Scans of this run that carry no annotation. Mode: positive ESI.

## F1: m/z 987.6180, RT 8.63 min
793.4680, 61 | 807.4753, 63 | 985.5737, 100

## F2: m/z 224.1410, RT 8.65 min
58.0653, 5 | 77.0418, 3 | 79.0537, 8 | 80.0610, 2 | 83.0855, 2 | 91.0544, 3 | 93.0701, 39 | 97.1020, 2 | 99.9685, 5 | 100.1126, 7 | 101.9505, 7 | 119.0495, 5 | 120.0510, 2 | 121.0647, 40 | 122.0706, 2 | 137.9643, 3 | 141.9373, 3 | 143.1156, 3 | 147.0420, 2 | 165.0550, 100 | 166.0598, 6 | 207.0332, 3

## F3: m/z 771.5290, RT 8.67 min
184.0722, 2 | 195.0053, 2 | 333.2437, 1 | 335.2510, 1 | 371.1606, 1 | 379.3040, 1 | 517.4035, 5 | 535.4161, 3 | 549.3988, 1 | 553.3875, 2 | 591.4324, 7 | 592.4402, 3 | 607.4343, 1 | 608.4435, 2 | 609.4509, 100 | 610.4545, 46 | 611.4592, 13 | 613.4850, 1 | 699.4733, 2 | 735.4851, 3 | 753.4866, 4 | 754.4984, 3

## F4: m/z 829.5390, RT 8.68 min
184.0729, 100 | 371.1575, 10 | 413.2575, 10 | 811.5150, 9 | 812.5250, 15 | 812.5616, 12 | 813.5374, 14 | 814.5501, 12

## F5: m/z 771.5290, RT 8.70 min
184.0738, 3 | 195.0081, 2 | 351.2638, 1 | 371.1586, 3 | 425.2098, 2 | 517.4001, 3 | 591.4329, 6 | 591.4563, 2 | 592.4396, 2 | 595.4594, 2 | 608.4378, 3 | 609.4498, 100 | 609.5049, 2 | 610.4534, 38 | 611.4604, 11 | 611.4909, 2 | 612.4518, 2 | 621.4478, 3 | 735.4740, 2 | 736.4974, 2 | 753.4762, 2 | 754.5077, 2

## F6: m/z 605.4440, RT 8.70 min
275.1988, 6 | 341.0562, 4 | 379.2824, 100 | 380.2837, 22 | 380.3004, 5 | 381.2895, 5 | 535.4139, 6 | 587.2795, 6 | 591.4388, 17

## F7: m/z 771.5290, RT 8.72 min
91.0364, 1 | 184.0749, 2 | 195.0035, 4 | 371.1643, 6 | 425.2128, 9 | 517.4047, 2 | 518.4060, 3 | 591.4427, 7 | 592.4426, 3 | 595.4631, 2 | 607.4290, 2 | 608.4402, 3 | 609.3970, 2 | 609.4514, 100 | 610.4529, 49 | 611.4575, 12 | 612.4686, 3 | 717.4714, 2 | 733.3555, 1 | 735.4807, 3 | 753.4891, 5 | 754.4827, 2

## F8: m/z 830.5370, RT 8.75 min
184.0755, 50 | 185.0761, 5 | 413.2611, 2 | 425.2155, 73 | 426.2173, 100 | 427.2191, 96 | 428.2227, 14 | 429.2307, 4 | 429.2603, 3 | 507.4156, 4 | 575.2464, 3 | 651.4357, 2 | 775.5356, 4 | 778.5323, 7 | 779.5340, 3 | 794.5280, 11 | 795.5344, 3 | 812.5417, 19 | 813.5108, 3 | 813.5436, 7 | 814.5605, 5 | 815.5713, 2

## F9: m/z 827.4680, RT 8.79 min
184.0735, 8 | 409.2451, 1 | 425.2142, 100 | 426.2176, 22 | 427.2187, 5 | 778.5405, 1 | 794.5379, 1 | 812.5425, 5

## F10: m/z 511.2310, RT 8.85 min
155.0110, 10 | 339.2890, 100 | 340.2878, 26 | 475.2767, 19

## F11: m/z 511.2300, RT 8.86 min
111.8761, 4 | 155.0124, 8 | 265.2531, 6 | 289.2396, 4 | 339.2885, 100 | 340.2924, 27 | 353.3226, 4 | 371.1697, 4 | 475.2754, 12 | 476.2858, 4

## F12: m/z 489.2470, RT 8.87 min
85.1003, 2 | 105.0703, 100 | 106.0732, 15 | 111.0446, 3 | 119.0487, 22 | 121.0664, 3 | 155.0114, 6 | 211.0357, 3 | 275.0598, 3 | 277.2186, 2 | 339.2894, 25 | 365.1479, 11 | 366.1506, 3 | 369.1707, 3 | 371.1624, 7 | 383.1529, 4 | 408.0542, 3 | 410.1321, 5 | 471.3191, 2 | 475.2727, 4 | 475.2946, 2 | 489.2442, 5

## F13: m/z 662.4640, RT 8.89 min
184.0743, 100 | 185.0781, 4 | 530.0831, 2 | 625.4044, 1

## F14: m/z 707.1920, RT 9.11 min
184.0728, 55 | 223.1622, 9 | 325.9261, 19 | 365.1945, 100 | 366.1965, 15 | 528.4241, 36 | 529.4139, 10 | 529.4347, 20 | 546.4273, 13 | 705.4946, 15 | 705.5330, 13

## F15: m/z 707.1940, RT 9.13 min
184.0735, 100 | 219.1730, 38 | 357.0678, 55 | 365.1912, 60 | 528.4246, 32 | 705.4955, 29

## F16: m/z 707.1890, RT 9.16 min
184.0776, 100 | 259.0972, 45 | 372.0978, 40 | 373.1028, 47 | 480.3997, 40 | 481.3520, 65 | 537.3707, 55 | 543.3218, 40 | 631.4218, 53 | 691.3337, 54 | 705.5123, 97

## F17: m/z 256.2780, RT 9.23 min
62.0593, 33 | 85.1046, 51 | 88.0744, 75 | 93.0670, 30 | 98.0962, 17 | 100.0759, 19 | 102.0908, 100 | 107.9697, 17 | 109.1060, 29 | 119.0854, 29 | 130.1592, 18 | 135.1182, 16 | 159.1161, 23 | 175.0940, 30 | 175.1521, 17 | 177.1648, 17 | 185.1295, 31 | 199.0799, 18 | 214.0132, 17 | 215.0782, 21 | 232.1239, 19 | 240.2719, 18

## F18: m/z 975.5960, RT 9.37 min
974.5544, 1 | 975.4299, 1 | 975.5635, 100

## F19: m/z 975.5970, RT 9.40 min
974.5535, 1 | 975.5632, 100 | 975.7192, 1

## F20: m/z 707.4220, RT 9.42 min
706.5125, 1 | 707.1826, 1 | 707.3967, 100 | 707.4795, 4

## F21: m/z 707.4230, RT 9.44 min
706.5108, 2 | 707.1980, 1 | 707.3973, 100 | 707.4843, 7

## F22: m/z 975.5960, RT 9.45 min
974.5477, 6 | 975.4385, 1 | 975.5624, 100 | 975.6886, 1

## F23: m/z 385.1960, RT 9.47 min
69.0659, 24 | 105.0649, 28 | 105.0763, 21 | 129.0477, 21 | 149.0208, 31 | 165.0893, 20 | 173.1288, 26 | 249.1614, 19 | 324.3320, 100 | 325.3286, 30 | 344.1317, 23 | 344.2869, 27 | 347.3011, 28 | 367.3344, 32 | 368.3204, 21 | 368.3879, 32

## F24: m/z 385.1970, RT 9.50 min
89.0595, 48 | 109.1008, 37 | 123.1159, 26 | 133.0975, 28 | 149.0272, 55 | 240.2413, 28 | 247.2488, 27 | 296.3290, 26 | 297.2762, 33 | 324.3240, 100 | 343.1324, 65 | 345.1222, 33 | 367.3366, 37 | 367.3521, 36 | 368.3942, 78 | 371.2896, 37

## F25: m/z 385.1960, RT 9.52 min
69.0699, 76 | 105.0717, 99 | 111.0417, 40 | 137.1344, 80 | 149.0253, 59 | 155.1079, 51 | 167.0326, 45 | 217.0589, 52 | 273.0320, 39 | 324.3238, 100 | 325.3256, 45 | 343.1385, 51 | 344.1374, 36 | 344.2686, 48 | 345.2406, 39 | 347.3134, 39 | 348.3097, 39 | 371.2961, 74

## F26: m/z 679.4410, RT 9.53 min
101.0703, 18 | 184.0741, 57 | 204.0881, 20 | 269.1795, 20 | 385.1759, 100 | 470.1551, 64 | 579.3502, 20 | 581.2408, 26 | 619.3931, 50 | 620.4058, 25 | 638.3204, 18

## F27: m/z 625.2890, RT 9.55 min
275.2009, 14 | 335.2583, 27 | 521.2565, 22 | 522.2610, 16 | 538.2551, 100 | 539.2609, 32 | 565.2425, 87 | 566.2477, 67 | 567.2510, 16 | 581.2732, 45 | 582.2833, 15 | 607.2521, 56 | 608.2651, 29 | 609.4515, 46 | 610.4551, 13

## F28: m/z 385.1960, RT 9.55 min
83.0490, 20 | 105.0722, 36 | 111.1159, 16 | 121.1000, 16 | 135.1285, 19 | 151.0710, 17 | 152.1182, 15 | 184.0730, 16 | 216.1885, 17 | 247.2405, 44 | 273.2616, 17 | 281.0484, 24 | 324.3258, 100 | 344.1373, 16 | 345.2438, 21 | 368.3883, 23 | 371.2961, 34

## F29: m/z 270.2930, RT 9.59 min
57.0721, 4 | 71.0876, 10 | 158.1540, 100 | 159.1545, 11 | 228.2289, 5 | 230.2464, 3 | 231.1283, 3 | 255.2366, 3

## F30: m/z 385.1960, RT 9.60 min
95.0860, 37 | 105.0698, 72 | 107.0839, 51 | 129.0566, 36 | 149.0261, 66 | 184.0731, 40 | 247.2377, 62 | 324.3215, 100 | 343.1334, 53 | 343.2190, 70 | 345.2447, 47 | 368.3885, 98 | 369.3189, 43

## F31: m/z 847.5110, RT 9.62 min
765.5355, 100

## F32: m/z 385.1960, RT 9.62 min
69.0690, 40 | 95.0851, 73 | 105.0685, 40 | 114.0604, 73 | 147.0615, 35 | 149.0212, 81 | 159.1164, 32 | 164.9266, 45 | 177.1600, 33 | 184.0733, 40 | 229.1899, 32 | 247.2430, 35 | 278.2654, 43 | 283.2620, 61 | 324.3257, 100 | 369.2754, 56

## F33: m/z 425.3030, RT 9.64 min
281.1363, 5 | 301.1426, 6 | 315.1180, 4 | 365.1936, 24 | 366.1938, 6 | 385.1793, 100 | 386.1802, 19 | 387.1797, 8

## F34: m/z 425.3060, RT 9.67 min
281.1344, 5 | 301.1403, 7 | 315.1158, 5 | 365.1933, 30 | 366.1979, 7 | 385.1777, 100 | 386.1812, 22 | 387.1750, 7

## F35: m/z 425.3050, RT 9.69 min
281.1371, 6 | 301.1403, 5 | 315.1180, 8 | 324.3226, 3 | 343.1303, 3 | 365.1926, 30 | 366.1957, 5 | 385.1783, 100 | 386.1822, 21 | 387.1730, 5 | 387.1972, 2

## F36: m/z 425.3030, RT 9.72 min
83.0867, 2 | 95.0867, 2 | 271.1954, 2 | 271.2082, 4 | 281.1363, 5 | 301.1424, 4 | 315.1213, 3 | 324.3246, 2 | 343.1311, 5 | 365.1924, 25 | 366.1973, 5 | 367.1975, 2 | 369.1561, 2 | 383.1936, 3 | 385.1783, 100 | 386.1823, 26 | 387.1802, 8 | 388.1739, 1

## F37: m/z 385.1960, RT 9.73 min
97.1090, 30 | 107.9694, 26 | 149.0274, 22 | 184.0723, 24 | 193.1488, 21 | 297.2751, 36 | 324.3102, 42 | 324.3320, 100 | 343.1332, 45 | 344.2871, 19 | 366.3329, 48 | 367.3369, 35 | 368.3882, 26 | 369.1772, 19

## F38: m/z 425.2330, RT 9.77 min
271.2111, 2 | 281.1378, 5 | 287.2011, 5 | 301.1384, 4 | 315.1237, 3 | 324.3235, 3 | 343.1293, 5 | 365.1931, 30 | 366.1950, 6 | 369.1483, 1 | 381.3185, 2 | 383.1886, 2 | 383.2357, 2 | 384.1913, 2 | 384.2426, 2 | 385.1783, 100 | 385.2375, 2 | 386.1811, 26 | 387.1772, 6

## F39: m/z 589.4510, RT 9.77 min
133.0901, 49 | 307.2614, 35 | 313.2781, 38 | 385.1853, 39 | 463.1899, 31 | 463.3082, 33 | 531.2386, 48 | 533.2473, 100 | 547.4908, 38 | 551.3300, 66 | 573.3946, 48

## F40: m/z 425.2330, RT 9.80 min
83.0855, 1 | 156.1414, 3 | 281.1379, 5 | 282.1374, 1 | 287.2016, 1 | 301.1426, 4 | 309.1350, 1 | 315.1194, 4 | 324.3243, 2 | 343.1289, 5 | 365.1928, 28 | 366.1862, 2 | 366.1985, 4 | 369.1545, 2 | 383.1836, 1 | 383.2389, 15 | 384.2408, 9 | 385.1789, 100 | 385.2357, 6 | 386.1831, 22 | 386.2350, 1 | 387.1822, 6

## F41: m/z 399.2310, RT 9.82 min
57.0704, 37 | 156.1391, 100 | 185.0810, 27 | 199.0747, 31 | 243.0746, 64 | 283.2595, 32 | 296.2947, 35 | 300.1426, 28 | 311.2958, 25 | 357.1485, 38

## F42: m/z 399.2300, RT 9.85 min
100.0767, 27 | 156.1402, 100 | 157.1428, 23 | 185.0830, 57 | 199.0726, 71 | 199.0844, 27 | 243.0748, 73 | 283.2626, 61 | 296.2942, 79 | 299.1584, 23 | 300.1464, 45 | 311.2964, 40 | 357.1453, 86 | 359.1422, 28

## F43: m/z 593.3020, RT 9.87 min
533.2552, 100

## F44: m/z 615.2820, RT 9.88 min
539.2418, 100 | 540.2452, 40 | 541.2462, 7 | 583.2280, 1

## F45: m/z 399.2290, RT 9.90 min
83.0862, 31 | 101.0956, 22 | 129.0202, 19 | 139.0024, 24 | 156.1391, 67 | 157.0125, 35 | 171.1410, 19 | 185.0826, 34 | 199.0724, 96 | 243.0740, 27 | 244.0766, 14 | 283.2629, 100 | 296.2944, 58 | 297.2912, 15 | 299.1634, 52 | 300.1393, 14 | 311.2895, 14 | 311.3056, 15 | 357.1461, 100 | 358.1507, 57 | 359.1445, 30 | 359.2176, 27

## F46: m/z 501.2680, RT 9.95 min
385.1777, 21 | 443.3364, 15 | 455.3706, 19 | 459.3499, 16 | 460.3553, 14 | 461.1884, 27 | 461.2549, 13 | 461.3574, 100 | 462.3650, 28 | 463.1911, 45 | 463.2838, 29 | 463.3084, 12 | 463.3467, 18 | 463.3884, 33 | 464.1877, 20

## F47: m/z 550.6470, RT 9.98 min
313.1812, 43 | 371.1624, 40 | 385.1735, 100

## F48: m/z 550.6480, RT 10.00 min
239.2391, 31 | 385.1772, 100 | 509.3920, 25

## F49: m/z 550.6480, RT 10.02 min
313.1828, 27 | 371.1622, 34 | 385.1798, 100 | 509.3828, 37 | 511.3388, 38 | 535.4546, 33

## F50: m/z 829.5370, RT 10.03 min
184.0729, 9 | 519.2923, 11 | 578.3076, 12 | 662.4019, 21 | 701.4200, 21 | 702.4294, 95 | 703.4107, 100 | 704.4172, 33 | 705.4069, 11 | 719.4261, 15 | 720.4284, 7 | 731.4364, 9 | 741.4548, 10 | 742.4595, 24 | 743.4398, 79 | 744.4385, 40 | 745.4435, 9 | 783.4659, 33 | 784.4648, 21 | 811.4938, 63 | 812.5007, 35 | 813.5046, 10

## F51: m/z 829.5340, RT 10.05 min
184.0757, 5 | 519.2919, 7 | 578.3095, 4 | 662.4019, 4 | 701.4183, 10 | 702.4280, 28 | 703.4044, 100 | 704.4067, 38 | 705.4114, 11 | 731.4359, 4 | 741.4509, 10 | 742.4597, 36 | 743.4371, 91 | 744.4398, 45 | 745.4405, 9 | 759.4648, 6 | 783.4657, 55 | 784.4695, 23 | 785.4689, 10 | 811.4971, 35 | 812.5023, 22 | 813.4993, 9

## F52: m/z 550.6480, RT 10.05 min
89.0604, 38 | 133.0865, 62 | 313.1779, 40 | 371.1673, 46 | 385.1792, 100 | 386.1735, 43 | 510.3410, 37

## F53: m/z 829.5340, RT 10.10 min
184.0749, 6 | 517.2640, 3 | 519.2914, 6 | 702.4274, 5 | 703.4029, 33 | 704.4005, 17 | 704.4349, 4 | 705.4075, 6 | 741.4567, 6 | 742.4589, 16 | 743.4367, 13 | 744.4327, 6 | 753.4417, 4 | 759.4656, 4 | 771.4775, 3 | 782.4556, 4 | 783.4638, 100 | 784.4677, 48 | 785.4680, 11 | 811.4948, 32 | 812.4965, 23 | 813.5137, 5

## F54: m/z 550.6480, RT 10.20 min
133.0875, 45 | 313.1802, 100 | 385.1793, 60

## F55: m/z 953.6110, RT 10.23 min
952.5706, 1 | 953.4844, 1 | 953.5799, 100 | 953.6746, 9

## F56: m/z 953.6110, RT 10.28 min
952.5651, 1 | 953.4911, 1 | 953.5792, 100 | 953.6732, 8

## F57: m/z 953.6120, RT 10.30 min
952.5646, 2 | 953.4816, 1 | 953.5798, 100 | 953.6721, 9

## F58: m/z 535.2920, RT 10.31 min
89.0610, 33 | 133.0870, 55 | 177.1147, 34 | 254.2465, 55 | 272.2632, 35 | 297.2100, 38 | 367.1857, 67 | 371.1642, 100 | 385.1808, 41 | 496.2967, 61 | 497.2762, 70 | 497.3208, 77 | 497.3713, 30

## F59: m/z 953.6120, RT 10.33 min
952.5647, 3 | 953.4697, 1 | 953.5795, 100 | 953.6752, 9

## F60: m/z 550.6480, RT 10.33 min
89.0593, 9 | 133.0872, 17 | 313.1803, 100 | 314.1850, 10 | 371.1628, 12 | 383.1622, 9 | 385.1763, 23

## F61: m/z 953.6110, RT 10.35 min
84.9400, 31 | 86.0622, 56 | 120.8628, 100 | 186.9247, 26 | 221.0233, 85 | 867.5037, 42 | 867.6367, 27 | 868.5430, 32

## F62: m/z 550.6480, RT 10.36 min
89.0596, 15 | 133.0862, 16 | 144.0786, 8 | 313.1807, 100 | 314.1815, 13 | 371.1597, 10 | 385.1780, 23 | 419.2304, 10

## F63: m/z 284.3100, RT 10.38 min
240.2319, 100

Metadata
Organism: Camellia sinensis
Study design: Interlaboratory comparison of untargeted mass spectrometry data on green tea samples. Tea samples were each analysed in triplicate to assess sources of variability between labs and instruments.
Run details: material: green tea
Title: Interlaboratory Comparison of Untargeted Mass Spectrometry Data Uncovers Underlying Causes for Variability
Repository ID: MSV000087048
